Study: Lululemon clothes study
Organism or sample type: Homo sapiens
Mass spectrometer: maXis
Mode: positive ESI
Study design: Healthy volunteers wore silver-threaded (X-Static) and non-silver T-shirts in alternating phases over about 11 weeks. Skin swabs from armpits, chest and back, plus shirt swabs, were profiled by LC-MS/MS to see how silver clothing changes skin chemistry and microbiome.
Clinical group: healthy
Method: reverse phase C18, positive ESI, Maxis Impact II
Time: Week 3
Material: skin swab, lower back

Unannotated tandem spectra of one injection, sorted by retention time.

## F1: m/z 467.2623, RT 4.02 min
137.0618 ... 20; 165.0629 ... 18; 173.0889 ... 25; 184.1760 ... 17; 209.1187 ... 24
251.1231 ... 49; 261.1132 ... 40; 265.1389 ... 42; 382.1613 ... 19; 429.2146 ... 22
449.2575 ... 25; 465.2508 ... 37; 465.2772 ... 38; 467.2631 ... 100

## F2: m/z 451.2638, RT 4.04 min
125.0969 ... 7; 169.1213 ... 13; 245.1385 ... 8; 261.1053 ... 10; 268.2556 ... 7
308.9116 ... 8; 331.6754 ... 7; 335.1803 ... 26; 375.2547 ... 7; 393.2213 ... 11
449.2103 ... 8; 449.2483 ... 17; 449.3160 ... 8; 451.2642 ... 100

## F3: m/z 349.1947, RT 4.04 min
95.0884 ... 6; 107.0845 ... 4; 123.0760 ... 4; 125.0971 ... 5; 173.1489 ... 5
219.0952 ... 4; 225.1528 ... 4; 244.1107 ... 5; 251.1224 ... 5; 258.1275 ... 6
264.0968 ... 4; 333.2041 ... 5; 347.2204 ... 4; 349.1988 ... 100

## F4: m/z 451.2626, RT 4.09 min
99.0514 ... 10; 123.0825 ... 9; 153.0879 ... 11; 246.1527 ... 10; 249.1417 ... 14
281.1736 ... 9; 309.1640 ... 27; 333.1492 ... 9; 335.1799 ... 16; 431.2231 ... 11
433.2536 ... 9; 449.2131 ... 10; 449.2500 ... 14; 451.2667 ... 100

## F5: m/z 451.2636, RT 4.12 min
111.0463 ... 13; 139.0458 ... 12; 183.1152 ... 12; 229.1297 ... 13; 233.0756 ... 12
251.1238 ... 12; 258.1564 ... 12; 273.1508 ... 13; 309.1690 ... 17; 357.2482 ... 13
414.2251 ... 15; 434.2603 ... 14; 449.2459 ... 21; 451.2666 ... 100

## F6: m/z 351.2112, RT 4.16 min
132.0877 ... 24; 150.1307 ... 22; 155.1100 ... 27; 165.0923 ... 22; 165.1921 ... 29
181.1235 ... 24; 185.0983 ... 24; 207.1500 ... 26; 223.1162 ... 22; 294.0916 ... 24
333.2046 ... 36; 349.2010 ... 54; 349.2619 ... 23; 351.2143 ... 100

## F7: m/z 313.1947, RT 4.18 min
105.0335 ... 35; 112.0852 ... 19; 123.1178 ... 19; 127.0690 ... 18; 139.1114 ... 24
149.0580 ... 34; 149.1342 ... 21; 197.0802 ... 23; 277.2131 ... 27; 293.2043 ... 35
294.2101 ... 20; 295.2210 ... 31; 297.2259 ... 20; 313.1968 ... 100

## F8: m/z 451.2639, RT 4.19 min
129.0906 ... 18; 141.0890 ... 17; 165.0949 ... 16; 190.1089 ... 17; 197.0802 ... 20
217.1361 ... 15; 218.0615 ... 16; 224.0960 ... 15; 238.0807 ... 16; 291.1585 ... 21
433.2570 ... 16; 449.2066 ... 37; 449.2479 ... 24; 451.2627 ... 100

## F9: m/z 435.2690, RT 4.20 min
123.0448 ... 20; 137.0939 ... 14; 143.0972 ... 15; 161.0589 ... 15; 161.0943 ... 14
167.0721 ... 21; 176.0748 ... 17; 177.0592 ... 17; 227.1110 ... 16; 415.2290 ... 16
417.2465 ... 14; 418.2699 ... 15; 433.2556 ... 45; 435.2687 ... 100

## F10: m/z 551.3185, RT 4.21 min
115.0840 ... 16; 141.0887 ... 14; 191.1537 ... 14; 193.0444 ... 14; 267.1147 ... 15
267.1961 ... 14; 367.1583 ... 17; 373.2168 ... 18; 474.2365 ... 20; 505.3173 ... 15
533.3084 ... 14; 549.3012 ... 35; 549.3452 ... 19; 551.3181 ... 100

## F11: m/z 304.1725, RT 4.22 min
107.0822 ... 12; 113.0601 ... 100; 114.0608 ... 17; 115.0669 ... 13; 136.8259 ... 12
137.0590 ... 50; 155.1173 ... 14; 156.1732 ... 18; 178.1473 ... 15; 205.0970 ... 15
246.0525 ... 14; 256.0674 ... 12; 287.1555 ... 18; 289.2719 ... 12

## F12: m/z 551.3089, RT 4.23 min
184.0715 ... 53; 189.1161 ... 26; 303.6692 ... 23; 307.1510 ... 26; 309.1701 ... 26
319.1520 ... 24; 321.0654 ... 23; 331.1472 ... 25; 349.2190 ... 24; 351.2044 ... 30
434.2192 ... 27; 517.3723 ... 25; 549.2570 ... 27; 551.3159 ... 100

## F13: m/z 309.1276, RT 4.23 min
95.0804 ... 8; 135.1422 ... 9; 143.1091 ... 9; 170.1040 ... 10; 177.0910 ... 11
189.1134 ... 9; 203.0771 ... 9; 234.0965 ... 8; 249.1296 ... 8; 266.1619 ... 8
269.1658 ... 8; 293.1725 ... 13; 307.1864 ... 11; 309.1303 ... 100

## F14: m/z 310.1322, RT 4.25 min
99.0372 ... 35; 129.0701 ... 38; 149.0969 ... 36; 159.0836 ... 34; 164.1136 ... 31
169.1193 ... 32; 175.1327 ... 36; 197.1388 ... 33; 211.0953 ... 33; 257.1584 ... 33
267.1537 ... 30; 273.1887 ... 34; 294.2144 ... 31; 310.1332 ... 100

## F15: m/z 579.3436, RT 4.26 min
157.0480 ... 22; 187.1440 ... 21; 207.1012 ... 24; 241.1093 ... 20; 278.1394 ... 22
280.1058 ... 21; 307.1564 ... 41; 335.1803 ... 40; 335.2568 ... 23; 365.1842 ... 25
561.2905 ... 23; 563.3163 ... 25; 577.3337 ... 32; 579.3456 ... 100

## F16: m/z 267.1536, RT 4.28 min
91.0521 ... 14; 95.0475 ... 16; 109.0698 ... 20; 113.0996 ... 21; 121.0627 ... 19
149.1393 ... 13; 151.0741 ... 15; 153.0880 ... 13; 167.1021 ... 16; 193.1249 ... 15
222.1418 ... 18; 245.1166 ... 15; 249.1504 ... 16; 267.1544 ... 100

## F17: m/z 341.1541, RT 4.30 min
81.0744 ... 9; 133.1013 ... 7; 137.0940 ... 7; 137.1220 ... 8; 163.0779 ... 13
165.1230 ... 8; 222.0971 ... 11; 234.1576 ... 7; 251.1961 ... 7; 257.0884 ... 8
263.1200 ... 7; 323.2281 ... 8; 324.1925 ... 7; 341.1556 ... 100

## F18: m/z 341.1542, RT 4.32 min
99.0453 ... 12; 103.0650 ... 18; 105.0343 ... 11; 159.0960 ... 15; 163.0712 ... 13
181.0339 ... 16; 183.0985 ... 16; 211.1415 ... 14; 245.0725 ... 13; 247.1657 ... 12
263.2055 ... 21; 287.1689 ... 15; 325.2286 ... 13; 341.1558 ... 100

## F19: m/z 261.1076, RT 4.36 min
95.0473 ... 25; 99.0432 ... 47; 107.0862 ... 29; 113.0357 ... 29; 148.0755 ... 30
157.0603 ... 33; 173.0383 ... 25; 190.9965 ... 28; 199.0979 ... 25; 228.1923 ... 31
235.0814 ... 26; 241.0763 ... 29; 243.2550 ... 27; 261.1107 ... 100

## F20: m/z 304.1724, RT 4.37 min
113.0600 ... 100; 113.1289 ... 18; 114.0602 ... 19; 115.0433 ... 22; 129.0858 ... 15
137.0564 ... 17; 138.0608 ... 17; 159.0683 ... 17; 201.1573 ... 18; 214.0566 ... 17
245.0629 ... 18; 257.1900 ... 15; 269.1263 ... 16; 287.1788 ... 18

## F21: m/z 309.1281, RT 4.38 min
92.0560 ... 8; 95.0880 ... 9; 107.0491 ... 9; 107.0841 ... 9; 123.0827 ... 10
155.1122 ... 11; 173.1300 ... 8; 223.1276 ... 10; 229.1077 ... 9; 273.1762 ... 8
275.2108 ... 8; 289.1496 ... 13; 291.1409 ... 10; 309.1320 ... 100

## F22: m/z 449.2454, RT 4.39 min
157.1003 ... 34; 167.0656 ... 29; 177.0882 ... 29; 180.0714 ... 32; 193.1327 ... 33
264.1608 ... 31; 297.1635 ... 32; 307.1537 ... 37; 387.2100 ... 38; 392.3053 ... 36
417.2246 ... 30; 431.2466 ... 32; 447.2425 ... 56; 449.2477 ... 100

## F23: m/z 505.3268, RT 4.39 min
109.0633 ... 18; 127.0755 ... 15; 152.0790 ... 16; 171.0766 ... 17; 188.1094 ... 16
190.0949 ... 18; 227.1195 ... 36; 249.1545 ... 16; 251.1168 ... 16; 471.2624 ... 23
488.3043 ... 16; 503.2440 ... 23; 503.2931 ... 16; 505.3307 ... 100

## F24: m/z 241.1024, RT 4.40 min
105.0374 ... 22; 110.0597 ... 24; 129.0361 ... 22; 143.1042 ... 19; 145.0499 ... 22
153.0851 ... 21; 163.0777 ... 25; 163.1048 ... 20; 164.0778 ... 26; 180.1222 ... 21
223.0415 ... 18; 223.0920 ... 23; 234.1237 ... 28; 241.1029 ... 100

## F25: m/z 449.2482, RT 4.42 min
109.0989 ... 19; 193.1128 ... 22; 213.1316 ... 19; 233.0711 ... 19; 290.2452 ... 19
292.1074 ... 22; 347.2201 ... 20; 351.2273 ... 22; 415.1928 ... 22; 431.2628 ... 23
447.2366 ... 22; 447.2539 ... 34; 447.2703 ... 46; 449.2514 ... 100

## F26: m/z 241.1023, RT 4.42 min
95.0816 ... 12; 99.0772 ... 14; 113.0593 ... 14; 122.1079 ... 13; 125.0968 ... 11
137.1290 ... 8; 164.0781 ... 11; 168.0688 ... 10; 179.1377 ... 13; 181.1262 ... 8
207.7668 ... 5; 223.0479 ... 8; 223.1312 ... 11; 241.1044 ... 100

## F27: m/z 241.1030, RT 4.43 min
123.0648 ... 15; 134.0749 ... 14; 160.0522 ... 15; 161.0793 ... 23; 161.1298 ... 19
163.0685 ... 16; 164.0679 ... 15; 167.1071 ... 18; 187.1441 ... 13; 189.1601 ... 8
221.0951 ... 16; 223.1341 ... 13; 224.1079 ... 15; 241.1036 ... 100

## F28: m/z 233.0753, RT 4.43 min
116.9826 ... 22; 134.9966 ... 22; 141.0890 ... 18; 157.1205 ... 16; 178.0917 ... 18
183.0880 ... 14; 217.1420 ... 16; 233.0753 ... 100

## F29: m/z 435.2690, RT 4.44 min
93.0717 ... 19; 193.1165 ... 20; 211.1331 ... 28; 231.1214 ... 19; 252.1344 ... 19
277.1707 ... 23; 295.2266 ... 19; 356.1494 ... 21; 399.2214 ... 22; 419.2694 ... 28
426.6695 ... 23; 433.1772 ... 19; 433.2589 ... 32; 435.2677 ... 100

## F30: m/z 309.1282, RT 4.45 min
139.0763 ... 8; 159.1141 ... 11; 167.1383 ... 9; 223.0184 ... 17; 227.1715 ... 8
229.0965 ... 8; 231.1751 ... 8; 233.1900 ... 8; 243.0230 ... 8; 254.0593 ... 8
293.2127 ... 13; 294.2232 ... 11; 307.1802 ... 8; 309.1298 ... 100

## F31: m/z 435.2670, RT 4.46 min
160.0802 ... 22; 167.0636 ... 25; 215.1426 ... 25; 217.1071 ... 26; 233.0927 ... 26
247.1226 ... 28; 251.1384 ... 25; 255.2277 ... 30; 295.1928 ... 35; 347.2317 ... 22
371.0655 ... 27; 373.1976 ... 23; 433.2501 ... 100; 435.2672 ... 51

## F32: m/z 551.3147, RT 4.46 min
143.1380 ... 21; 171.1006 ... 21; 199.1183 ... 23; 249.1501 ... 21; 251.0955 ... 21
277.0949 ... 21; 299.1132 ... 24; 325.1881 ... 24; 401.2239 ... 22; 409.2174 ... 23
533.2875 ... 24; 549.3060 ... 41; 549.3461 ... 29; 551.3214 ... 100

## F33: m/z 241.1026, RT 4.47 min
85.0674 ... 14; 95.0923 ... 8; 123.1069 ... 13; 144.9929 ... 10; 163.1485 ... 10
179.1486 ... 11; 183.0991 ... 11; 183.1503 ... 11; 191.1431 ... 9; 207.1447 ... 10
224.1738 ... 11; 225.1469 ... 15; 228.0939 ... 13; 241.1039 ... 100

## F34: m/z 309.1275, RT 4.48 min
99.0516 ... 11; 100.0232 ... 9; 117.9952 ... 10; 118.0373 ... 12; 123.0850 ... 10
139.0765 ... 11; 166.9564 ... 11; 166.9763 ... 8; 184.9720 ... 9; 193.1240 ... 12
215.1253 ... 10; 293.2078 ... 22; 307.1810 ... 9; 309.1309 ... 100

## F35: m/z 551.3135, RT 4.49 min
133.1016 ... 24; 153.0537 ... 27; 193.1189 ... 36; 249.1462 ... 31; 273.0688 ... 27
314.0893 ... 25; 335.1890 ... 30; 359.2209 ... 25; 389.2010 ... 36; 500.2970 ... 26
548.3633 ... 29; 549.3015 ... 52; 549.3806 ... 27; 551.3190 ... 100

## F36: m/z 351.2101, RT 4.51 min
97.0637 ... 23; 115.0665 ... 23; 121.0671 ... 26; 123.0428 ... 25; 142.0986 ... 20
157.1110 ... 20; 160.0574 ... 20; 166.0842 ... 21; 167.1072 ... 21; 207.0986 ... 20
263.9058 ... 28; 294.1704 ... 21; 349.2007 ... 21; 351.2142 ... 100

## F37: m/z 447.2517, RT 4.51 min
189.1070 ... 39; 203.1326 ... 49; 227.1279 ... 86; 241.1443 ... 58; 244.9950 ... 29
245.1374 ... 90; 255.1636 ... 29; 259.1575 ... 100; 302.1965 ... 29; 411.2361 ... 62
427.2047 ... 29; 429.2485 ... 71; 430.2701 ... 35; 445.2536 ... 32

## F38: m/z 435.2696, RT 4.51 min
89.0602 ... 7; 113.0572 ... 6; 115.0778 ... 6; 184.0730 ... 6; 187.0871 ... 6
197.0888 ... 6; 213.1026 ... 6; 228.1358 ... 6; 261.1599 ... 6; 279.1492 ... 6
333.2003 ... 6; 359.1551 ... 6; 433.2565 ... 11; 435.2707 ... 100

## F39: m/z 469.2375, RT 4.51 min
111.0777 ... 18; 145.1247 ... 22; 152.0745 ... 19; 199.1153 ... 20; 219.1776 ... 17
281.1304 ... 21; 301.1485 ... 18; 305.1359 ... 19; 335.0969 ... 19; 449.3178 ... 24
452.2968 ... 21; 466.2322 ... 26; 467.2244 ... 24; 469.2439 ... 100

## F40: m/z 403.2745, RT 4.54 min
133.0551 ... 14; 163.0412 ... 25; 163.0758 ... 14; 201.1292 ... 14; 226.2147 ... 100
227.2158 ... 17; 270.2420 ... 64; 284.1866 ... 17; 292.2090 ... 16; 374.1382 ... 16
381.1949 ... 19; 386.2271 ... 16; 393.2093 ... 14; 403.2744 ... 15

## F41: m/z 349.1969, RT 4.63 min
109.0286 ... 7; 112.9898 ... 6; 113.0604 ... 100; 113.0936 ... 7; 114.0644 ... 8
123.0741 ... 9; 127.0874 ... 8; 194.1675 ... 6; 227.2230 ... 8; 242.2077 ... 7
255.1039 ... 7; 261.1124 ... 9; 311.2163 ... 7; 349.1982 ... 11

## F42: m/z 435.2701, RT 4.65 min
109.0614 ... 12; 140.0808 ... 11; 171.1033 ... 12; 179.0657 ... 17; 218.0997 ... 13
235.1155 ... 15; 246.1433 ... 11; 293.9141 ... 11; 335.1878 ... 11; 336.1823 ... 11
339.6984 ... 12; 360.1708 ... 11; 416.2322 ... 11; 435.2701 ... 100

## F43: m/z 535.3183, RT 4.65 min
99.0078 ... 18; 193.0583 ... 18; 197.0830 ... 28; 336.1876 ... 19; 351.1695 ... 19
417.2241 ... 20; 420.2342 ... 19; 433.2668 ... 18; 438.2319 ... 18; 517.3119 ... 20
519.3179 ... 18; 533.2669 ... 29; 533.3026 ... 37; 535.3203 ... 100

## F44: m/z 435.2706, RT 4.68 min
109.0280 ... 11; 109.0987 ... 10; 115.1118 ... 10; 189.1243 ... 9; 230.0917 ... 12
232.1505 ... 10; 253.0964 ... 10; 315.1691 ... 12; 364.9672 ... 12; 382.7441 ... 11
399.2333 ... 21; 419.2070 ... 12; 433.2550 ... 15; 435.2711 ... 100

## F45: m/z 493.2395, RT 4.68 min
94.0656 ... 24; 125.0963 ... 20; 157.0854 ... 21; 182.1351 ... 17; 249.1119 ... 31
262.1548 ... 19; 268.1604 ... 18; 305.1327 ... 23; 349.2301 ... 18; 367.1123 ... 20
460.0968 ... 20; 461.2919 ... 20; 491.2580 ... 25; 493.2393 ... 100

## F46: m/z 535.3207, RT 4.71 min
184.0732 ... 31; 317.1527 ... 12; 330.0380 ... 14; 344.2246 ... 13; 370.1872 ... 14
384.2111 ... 14; 405.1904 ... 14; 415.2376 ... 12; 439.3210 ... 14; 517.3235 ... 18
518.3199 ... 19; 519.3331 ... 14; 533.3004 ... 43; 535.3217 ... 100

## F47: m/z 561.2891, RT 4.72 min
183.1016 ... 44; 218.1528 ... 44; 227.1300 ... 64; 228.1365 ... 42; 228.1659 ... 44
373.1849 ... 95; 397.2208 ... 85; 415.2304 ... 79; 525.2670 ... 55; 541.3752 ... 54
542.3426 ... 67; 543.2828 ... 100; 559.3264 ... 46; 561.2860 ... 78

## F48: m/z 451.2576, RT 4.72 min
150.1357 ... 78; 151.1133 ... 80; 189.0918 ... 76; 194.0947 ... 78; 230.1163 ... 90
249.0640 ... 76; 252.1473 ... 76; 259.1330 ... 76; 266.1363 ... 100; 415.2274 ... 85
431.2621 ... 90; 449.2555 ... 100; 449.2858 ... 100; 449.4551 ... 83

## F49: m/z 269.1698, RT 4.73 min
113.0955 ... 8; 124.1211 ... 11; 127.0041 ... 7; 130.1247 ... 8; 132.9798 ... 9
165.0773 ... 10; 167.1126 ... 10; 181.0863 ... 8; 207.1075 ... 10; 223.1309 ... 67
235.2076 ... 8; 251.1587 ... 10; 267.1252 ... 9; 269.1711 ... 100

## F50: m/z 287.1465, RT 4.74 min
109.1032 ... 6; 113.0601 ... 100; 113.1145 ... 10; 114.0635 ... 13; 217.1924 ... 7
219.0983 ... 6; 235.2060 ... 6; 240.2318 ... 9; 241.2404 ... 12; 242.2352 ... 7
249.0958 ... 7; 253.1700 ... 6; 272.2006 ... 8; 285.2899 ... 11

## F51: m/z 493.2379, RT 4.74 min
113.0595 ... 12; 127.0715 ... 17; 157.0984 ... 15; 263.1658 ... 12; 269.2123 ... 17
304.1769 ... 13; 337.2114 ... 14; 369.6667 ... 14; 379.1266 ... 13; 399.3235 ... 13
414.2647 ... 13; 441.3065 ... 13; 491.2811 ... 19; 493.2414 ... 100

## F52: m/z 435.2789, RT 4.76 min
97.1010 ... 18; 138.0612 ... 22; 233.0985 ... 21; 279.1271 ... 17; 290.1367 ... 18
314.2052 ... 17; 331.2582 ... 18; 372.2668 ... 17; 385.2831 ... 18; 401.9618 ... 18
417.2599 ... 16; 432.6967 ... 19; 433.2579 ... 39; 435.2766 ... 100

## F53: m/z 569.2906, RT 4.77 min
99.0435 ... 14; 174.0987 ... 15; 251.1223 ... 21; 277.1808 ... 13; 293.1227 ... 14
293.2079 ... 14; 381.1912 ... 15; 392.2274 ... 13; 409.2080 ... 24; 440.9963 ... 15
477.2864 ... 13; 567.3126 ... 23; 567.3524 ... 15; 569.2928 ... 100

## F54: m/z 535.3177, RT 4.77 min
119.0878 ... 30; 159.1642 ... 30; 183.1528 ... 29; 184.0705 ... 100; 220.1132 ... 39
239.1083 ... 28; 251.1268 ... 28; 265.1463 ... 32; 347.1868 ... 30; 389.2301 ... 32
419.2347 ... 34; 519.2682 ... 33; 533.2979 ... 77; 535.3257 ... 71

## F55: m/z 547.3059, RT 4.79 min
109.0655 ... 39; 125.0940 ... 33; 143.0686 ... 41; 214.1240 ... 31; 227.1259 ... 56
245.1324 ... 50; 316.2819 ... 33; 359.2090 ... 64; 369.2253 ... 100; 373.2177 ... 34
387.2289 ... 82; 511.2982 ... 31; 529.2948 ... 56; 545.3340 ... 31

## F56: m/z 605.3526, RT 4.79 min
209.0489 ... 22; 213.1103 ... 45; 227.1243 ... 21; 250.2535 ... 40; 280.2594 ... 37
281.2654 ... 40; 289.1859 ... 21; 316.2836 ... 100; 317.2895 ... 28; 321.1690 ... 27
431.2682 ... 22; 447.2365 ... 21; 602.9565 ... 27; 603.3591 ... 34

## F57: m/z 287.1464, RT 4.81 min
98.0668 ... 8; 109.0635 ... 7; 113.0596 ... 100; 114.0611 ... 9; 154.0775 ... 11
175.1460 ... 9; 183.1745 ... 8; 207.1013 ... 9; 240.2304 ... 7; 241.2305 ... 8
251.1659 ... 11; 268.1150 ... 9; 272.1967 ... 7; 285.2947 ... 9

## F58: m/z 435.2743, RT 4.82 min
139.0528 ... 27; 165.0923 ... 15; 166.1225 ... 17; 215.1452 ... 16; 231.1383 ... 19
245.1409 ... 24; 263.2298 ... 17; 269.0484 ... 17; 278.1429 ... 16; 292.1209 ... 19
319.1878 ... 17; 357.7446 ... 17; 379.2188 ... 18; 433.2555 ... 100

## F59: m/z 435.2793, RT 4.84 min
83.0499 ... 12; 139.0505 ... 16; 159.1141 ... 13; 174.1304 ... 11; 217.0905 ... 11
260.1023 ... 18; 275.0731 ... 11; 351.2180 ... 13; 371.2535 ... 12; 375.1909 ... 11
417.2724 ... 12; 423.0743 ... 12; 433.2570 ... 38; 435.2850 ... 100

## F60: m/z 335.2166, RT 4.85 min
93.0700 ... 20; 99.0813 ... 14; 111.0485 ... 21; 111.0778 ... 17; 123.0827 ... 14
124.0812 ... 14; 167.1075 ... 16; 203.0352 ... 16; 255.0813 ... 19; 256.1861 ... 16
292.1931 ... 17; 301.1822 ... 16; 333.2070 ... 29; 335.2173 ... 100

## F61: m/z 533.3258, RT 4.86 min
125.0970 ... 58; 131.0304 ... 38; 171.0997 ... 100; 184.0725 ... 49; 269.1013 ... 44
308.1634 ... 38; 309.1780 ... 52; 321.1894 ... 38; 345.2242 ... 52; 355.2099 ... 43
374.2181 ... 60; 489.9437 ... 47; 515.2487 ... 49; 531.2900 ... 45

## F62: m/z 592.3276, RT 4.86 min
161.1327 ... 34; 227.1255 ... 100; 245.1431 ... 37; 282.7895 ... 33; 313.1018 ... 32
369.1993 ... 55; 387.1982 ... 54; 401.2119 ... 49; 431.2777 ... 34; 439.2770 ... 36
451.2731 ... 32; 557.2977 ... 53; 558.2863 ... 35; 589.3325 ... 34

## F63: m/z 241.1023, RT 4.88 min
83.0479 ... 14; 95.0882 ... 14; 113.0600 ... 15; 118.9422 ... 16; 137.0614 ... 14
163.0440 ... 14; 167.1071 ... 12; 175.0959 ... 15; 195.1781 ... 10; 205.1542 ... 12
207.1386 ... 11; 223.1311 ... 9; 225.1436 ... 9; 241.1049 ... 100

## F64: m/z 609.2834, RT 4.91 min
109.1031 ... 12; 169.0850 ... 12; 193.1230 ... 13; 209.0771 ... 20; 245.1322 ... 16
277.1390 ... 15; 363.1807 ... 12; 421.1779 ... 15; 427.1800 ... 14; 545.2202 ... 12
606.3704 ... 16; 607.2709 ... 20; 607.3101 ... 34; 609.2867 ... 100

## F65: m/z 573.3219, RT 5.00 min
123.0809 ... 55; 125.0975 ... 39; 227.1261 ... 100; 243.1182 ... 38; 279.1903 ... 39
328.1232 ... 35; 337.1488 ... 35; 369.2238 ... 76; 385.2169 ... 52; 393.2180 ... 38
413.2090 ... 61; 460.7001 ... 42; 555.3196 ... 84; 556.3220 ... 55

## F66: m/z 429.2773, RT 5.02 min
93.0698 ... 31; 123.0405 ... 29; 143.1083 ... 24; 164.1138 ... 26; 173.1278 ... 31
177.0885 ... 29; 178.0518 ... 27; 309.1879 ... 29; 342.1990 ... 29; 358.1404 ... 29
368.2393 ... 25; 387.2539 ... 26; 416.2282 ... 26; 429.2786 ... 100

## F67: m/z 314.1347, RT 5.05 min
125.0969 ... 35; 149.0615 ... 56; 152.1187 ... 24; 171.1214 ... 23; 197.0888 ... 26
205.0974 ... 22; 235.0852 ... 21; 241.1111 ... 26; 254.2479 ... 100; 258.1403 ... 26
263.0775 ... 21; 293.1637 ... 28; 296.2308 ... 21; 314.1338 ... 36

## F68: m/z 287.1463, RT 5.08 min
113.0598 ... 100; 114.0615 ... 10; 169.1212 ... 10; 193.2051 ... 13; 194.0392 ... 11
205.1914 ... 12; 216.1279 ... 11; 240.2304 ... 10; 249.2022 ... 10; 261.0793 ... 10
268.2651 ... 9; 269.2217 ... 9; 275.0826 ... 10; 284.1669 ... 11

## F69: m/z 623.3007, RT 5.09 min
176.1543 ... 6; 194.1086 ... 7; 209.0776 ... 11; 211.0961 ... 13; 283.1004 ... 7
435.1959 ... 21; 436.2041 ... 10; 437.2159 ... 10; 477.7607 ... 11; 501.1988 ... 7
621.2925 ... 9; 621.3276 ... 17; 621.3956 ... 7; 623.3040 ... 100

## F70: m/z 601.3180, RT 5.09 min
141.0914 ... 19; 171.1014 ... 19; 181.1182 ... 15; 227.1283 ... 81; 228.1316 ... 26
243.1216 ... 21; 335.2317 ... 15; 399.2348 ... 27; 413.2151 ... 35; 415.2462 ... 20
565.2878 ... 16; 583.3132 ... 100; 584.3118 ... 34; 585.3159 ... 19

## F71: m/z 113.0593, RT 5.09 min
113.0588 ... 100; 113.0868 ... 35

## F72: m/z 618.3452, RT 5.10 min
99.0812 ... 24; 189.1127 ... 29; 211.1447 ... 23; 227.1252 ... 47; 243.1230 ... 35
247.1348 ... 23; 397.2207 ... 24; 413.2178 ... 39; 414.2163 ... 49; 415.2307 ... 26
583.2632 ... 26; 583.3067 ... 100; 584.3190 ... 25; 615.3678 ... 24

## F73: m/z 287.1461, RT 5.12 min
113.0601 ... 100; 114.0619 ... 20; 149.1297 ... 7; 167.1073 ... 10; 183.1826 ... 7
187.0762 ... 8; 219.1070 ... 8; 235.0059 ... 7; 238.2562 ... 9; 251.1144 ... 10
253.2174 ... 7; 268.2508 ... 12; 269.2971 ... 8; 271.1712 ... 11

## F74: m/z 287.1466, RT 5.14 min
95.0809 ... 9; 98.0907 ... 9; 107.0764 ... 9; 113.0609 ... 100; 113.0863 ... 10
114.0646 ... 18; 218.1121 ... 13; 239.2443 ... 11; 247.0603 ... 11; 250.2533 ... 10
268.2631 ... 42; 269.2126 ... 11; 269.2714 ... 15; 287.1454 ... 9

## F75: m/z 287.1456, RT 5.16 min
106.0526 ... 7; 113.0594 ... 100; 114.0482 ... 6; 114.0646 ... 12; 159.1192 ... 8
165.0876 ... 7; 197.1887 ... 8; 235.1375 ... 7; 238.2532 ... 6; 240.2557 ... 6
250.2520 ... 8; 251.1936 ... 9; 268.2623 ... 25; 285.1487 ... 6

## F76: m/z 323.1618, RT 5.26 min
151.0839 ... 26; 157.1403 ... 21; 176.0793 ... 23; 185.0975 ... 36; 213.0527 ... 26
213.0905 ... 23; 244.1038 ... 25; 249.1578 ... 22; 251.1043 ... 35; 259.1733 ... 24
263.1778 ... 24; 305.1318 ... 24; 306.1833 ... 30; 323.1631 ... 100

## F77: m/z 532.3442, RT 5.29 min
186.0422 ... 88; 187.1249 ... 81; 207.1069 ... 81; 209.1640 ... 84; 214.1151 ... 86
238.0774 ... 88; 245.1037 ... 84; 277.1837 ... 81; 292.2091 ... 81; 297.1867 ... 84
313.1748 ... 86; 495.3203 ... 100; 529.2991 ... 95; 532.3494 ... 100

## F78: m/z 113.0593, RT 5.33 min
113.0341 ... 25; 113.0602 ... 100

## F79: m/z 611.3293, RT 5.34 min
99.0397 ... 44; 107.0846 ... 34; 109.0991 ... 36; 205.1176 ... 57; 267.1480 ... 59
287.1632 ... 35; 332.2346 ... 35; 353.2210 ... 37; 439.2424 ... 75; 487.3088 ... 36
493.2973 ... 40; 608.3591 ... 45; 609.3216 ... 100; 609.3613 ... 40

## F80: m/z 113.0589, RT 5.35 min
113.0584 ... 100

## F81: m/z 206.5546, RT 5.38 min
105.0339 ... 100; 178.9161 ... 32; 179.0023 ... 15; 195.0470 ... 17; 197.0102 ... 25
197.0407 ... 31

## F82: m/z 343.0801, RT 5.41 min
105.0333 ... 92; 106.0381 ... 12; 149.0583 ... 100; 150.0618 ... 16; 196.9733 ... 13
220.9875 ... 16; 265.0014 ... 18; 267.0102 ... 13; 269.0122 ... 14; 281.0324 ... 15
283.0248 ... 26; 285.0233 ... 27; 287.0167 ... 20; 343.0805 ... 15

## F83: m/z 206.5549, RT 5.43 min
105.0334 ... 100; 106.0372 ... 56; 145.0522 ... 49; 160.9943 ... 87; 164.0113 ... 40
177.9689 ... 53; 179.0012 ... 41; 179.1558 ... 31; 186.0364 ... 47; 195.0266 ... 47
195.0506 ... 46; 195.1386 ... 44; 197.0103 ... 60; 204.0569 ... 25

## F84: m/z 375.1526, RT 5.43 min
105.0330 ... 23; 111.0773 ... 9; 149.0579 ... 100; 150.0605 ... 16; 163.1249 ... 8
203.1817 ... 9; 205.1223 ... 8; 239.1198 ... 9; 245.1687 ... 7; 254.2473 ... 18
267.1532 ... 7; 311.2178 ... 7; 337.0891 ... 10; 355.2657 ... 7

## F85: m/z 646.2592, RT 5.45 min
149.0597 ... 70; 152.1209 ... 12; 167.1044 ... 12; 290.2075 ... 11; 315.1193 ... 39
332.1899 ... 10; 333.1461 ... 11; 333.1815 ... 18; 334.2074 ... 11; 335.2227 ... 10
337.1046 ... 100; 488.6778 ... 10; 525.2840 ... 13; 642.4994 ... 15

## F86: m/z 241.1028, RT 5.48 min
85.0671 ... 22; 99.0829 ... 23; 110.0993 ... 12; 121.0996 ... 19; 145.1051 ... 19
156.1706 ... 14; 173.0619 ... 13; 180.1783 ... 13; 197.1917 ... 15; 207.1496 ... 21
223.1782 ... 15; 225.0385 ... 14; 225.1836 ... 14; 241.1027 ... 100

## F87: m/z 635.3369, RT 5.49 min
169.1052 ... 15; 249.1078 ... 36; 249.1607 ... 13; 264.0992 ... 13; 295.1574 ... 13
337.1039 ... 22; 409.2176 ... 21; 447.2278 ... 19; 448.2386 ... 22; 547.3224 ... 17
589.3241 ... 21; 633.2441 ... 14; 633.3956 ... 19; 635.3389 ... 100

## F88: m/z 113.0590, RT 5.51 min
113.0613 ... 100

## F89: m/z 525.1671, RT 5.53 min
132.1107 ... 46; 137.0988 ... 58; 190.9970 ... 45; 191.1016 ... 57; 194.1114 ... 45
209.1528 ... 45; 239.1452 ... 45; 257.1712 ... 45; 281.2372 ... 54; 360.2748 ... 61
439.2917 ... 60; 522.5935 ... 100; 523.2512 ... 48; 523.6013 ... 98

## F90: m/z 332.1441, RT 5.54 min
81.0709 ... 31; 105.0356 ... 23; 139.1091 ... 18; 149.0242 ... 19; 149.0593 ... 100
156.0093 ... 19; 191.0686 ... 22; 198.1217 ... 18; 203.1313 ... 19; 209.1470 ... 19
254.1974 ... 17; 278.0575 ... 17; 314.2052 ... 17; 318.1500 ... 22

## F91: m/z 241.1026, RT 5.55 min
93.0737 ... 12; 113.0570 ... 8; 113.0729 ... 12; 119.0921 ... 14; 137.9816 ... 8
153.1249 ... 7; 179.1644 ... 8; 179.1857 ... 7; 183.0854 ... 12; 207.1416 ... 10
213.1142 ... 7; 222.1863 ... 10; 239.1822 ... 7; 241.1052 ... 100
